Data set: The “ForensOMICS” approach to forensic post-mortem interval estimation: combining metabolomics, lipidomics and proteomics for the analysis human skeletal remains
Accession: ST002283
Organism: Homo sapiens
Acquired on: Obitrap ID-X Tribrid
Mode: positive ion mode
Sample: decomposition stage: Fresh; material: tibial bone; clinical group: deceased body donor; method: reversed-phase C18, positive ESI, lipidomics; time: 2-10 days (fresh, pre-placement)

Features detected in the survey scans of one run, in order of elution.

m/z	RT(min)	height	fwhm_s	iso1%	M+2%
583.7445	0.03	9.0e5	2	-	-
1036.7706	0.18	1.4e6	3	-	-
1124.8232	0.18	1.4e6	3	73	-
1096.7916	0.18	1.0e6	2	47	-
1169.8531	0.18	1.0e6	2	-	-
924.1390	0.18	1.0e6	3	-	-
1140.8177	0.18	9.7e5	2	-	-
1081.7999	0.18	9.5e5	2	-	-
1052.7652	0.18	9.3e5	4	-	-
717.5218	0.18	8.5e5	2	-	-
834.6143	0.18	8.5e5	3	-	-
673.4954	0.18	7.9e5	2	35	-
1184.8437	0.18	7.8e5	3	-	-
761.5476	0.18	7.1e5	2	-	-
861.6691	0.18	7.1e5	3	-	-
965.7176	0.18	7.0e5	2	-	-
483.8789	0.18	6.9e5	3	-	-
538.0113	0.18	6.8e5	2	-	-
753.4715	0.18	6.5e5	12	-	-
568.4009	0.24	8.7e5	6	-	-
540.4475	0.25	7.4e5	3	31	-
887.6093	0.25	6.9e5	4	-	-
510.4367	0.25	6.5e5	4	-	-
466.4109	0.25	6.4e5	8	-	-
924.1396	0.33	8.9e5	8	-	-
865.5960	0.33	8.8e5	17	-	-
554.0598	0.36	1.2e6	4	-	-
705.0123	0.36	1.1e6	12	-	-
651.1218	0.36	9.2e5	5	20	-
772.6142	0.64	1.0e6	11	-	-
797.4977	0.64	6.6e5	9	-	-
596.3783	0.64	6.6e5	3	87	-
1036.7711	0.74	1.7e6	9	-	-
822.0721	0.74	1.6e6	10	-	-
1080.7973	0.74	1.6e6	8	56	20
992.7452	0.74	1.6e6	5	-	-
948.7190	0.74	1.4e6	6	67	-
843.5832	0.74	1.4e6	7	-	-
1124.8238	0.74	1.4e6	5	67	41
1168.8494	0.74	1.3e6	5	-	-
901.6250	0.74	1.3e6	5	-	-
688.5205	0.74	1.3e6	5	-	-
860.6662	0.74	1.2e6	16	-	-
964.7140	0.74	1.1e6	5	-	-
793.0644	0.74	1.0e6	8	-	-
923.6379	0.74	9.7e5	7	63	-
615.4869	0.74	9.4e5	10	-	-
887.6097	0.74	9.3e5	3	-	-
1096.7926	0.74	9.3e5	5	69	-
865.5962	0.74	8.9e5	10	-	-
1140.8184	0.74	8.9e5	5	60	-
593.0887	0.74	8.9e5	14	-	-
920.6875	0.74	8.5e5	15	-	-
834.6149	0.74	7.8e5	9	-	-
905.6959	0.74	7.3e5	10	30	-
637.1150	0.74	6.8e5	6	-	-
583.7449	0.74	6.6e5	3	-	-
643.9080	0.74	6.5e5	14	41	-
612.4268	0.81	6.8e5	4	-	-
904.6925	0.81	1.6e6	13	-	-
821.5701	0.81	1.5e6	4	-	-
858.6018	0.81	1.3e6	2	-	-
816.6404	0.81	1.3e6	9	-	-
1052.7649	0.81	1.1e6	2	47	-
902.1262	0.81	1.1e6	3	-	-
993.7478	0.81	1.1e6	2	-	-
1169.8528	0.81	1.0e6	2	34	-
1008.7396	0.81	1.0e6	2	-	-
866.0976	0.81	9.9e5	3	-	-
880.6148	0.81	9.2e5	2	-	-
1037.7737	0.81	9.0e5	2	-	-
788.6091	0.81	7.9e5	3	-	-
888.1105	0.81	6.6e5	4	-	-
621.3931	0.89	8.3e5	3	-	-
466.4108	0.89	7.8e5	3	-	-
1169.8527	1.36	9.1e5	3	-	-
1140.8185	1.36	8.4e5	3	-	-
880.6146	1.36	7.6e5	3	-	-
625.7288	1.49	6.5e5	8	-	-
1036.7710	1.52	1.6e6	9	64	-
1125.8270	1.52	1.3e6	5	-	-
567.3620	1.52	1.3e6	7	-	-
596.3784	1.52	1.3e6	5	79	-
863.5372	1.52	1.2e6	5	107	-
907.5632	1.52	1.0e6	2	94	-
611.0532	1.52	9.9e5	6	90	-
1184.8438	1.52	9.2e5	11	-	-
1053.7687	1.52	8.6e5	6	-	-
885.5496	1.52	8.5e5	6	86	-
834.6143	1.52	6.8e5	8	-	-
537.6767	1.53	1.2e6	7	112	-
493.6510	1.53	8.7e5	7	-	-
523.6703	1.53	7.3e5	5	-	-
753.4714	1.54	2.4e6	4	63	-
665.4195	1.54	2.2e6	6	68	-
775.4844	1.54	2.0e6	6	89	-
709.4455	1.54	2.0e6	6	42	-
819.5103	1.54	1.5e6	5	74	-
523.0012	1.54	1.4e6	6	77	-
841.5232	1.54	1.4e6	7	81	-
